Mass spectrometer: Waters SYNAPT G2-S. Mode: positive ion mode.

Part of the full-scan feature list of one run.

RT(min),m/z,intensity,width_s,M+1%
22.07,166.160,7.7e2,2,-
22.07,236.172,3.3e2,1,-
22.09,194.117,3.7e2,1,-
22.09,163.039,8.5e2,5,-
22.10,167.994,3.1e2,7,-
22.14,401.238,3.7e2,3,-
22.14,233.075,4.7e2,2,-
22.15,235.171,3.5e2,4,-
22.15,236.170,3.3e2,2,-
22.16,217.104,3.6e2,5,-
22.17,173.080,3.4e2,4,-
22.17,236.166,3.7e2,2,-
22.18,101.008,3.2e2,7,-
22.19,233.160,3.2e2,2,-
22.21,110.010,3.1e2,1,-
22.22,616.309,4.4e2,2,-
22.22,109.064,3.4e2,2,-
22.22,166.159,3.6e2,3,-
22.23,119.088,3.5e2,1,-
22.23,233.163,3.5e2,2,-
22.23,279.092,5.2e2,3,-
22.23,195.138,3.6e2,5,-
22.23,171.149,5.1e2,3,-
22.23,235.169,4.7e2,5,-
22.23,269.136,4.0e2,5,-
22.23,161.096,3.8e2,2,-
22.23,616.318,3.2e2,4,-
22.24,177.127,3.8e2,2,-
22.25,616.310,5.1e2,2,-
22.25,236.166,4.2e2,2,-
22.26,169.133,3.3e2,6,-
22.26,194.117,3.9e2,3,-
22.28,149.023,7.0e2,16,-
22.28,198.940,4.1e2,1,-
22.28,413.262,3.6e2,2,-
22.29,236.165,3.1e2,1,-
22.31,110.009,4.0e2,3,-
22.31,233.078,9.7e2,15,-
22.32,217.105,3.7e2,1,-
22.32,195.157,4.3e2,5,-
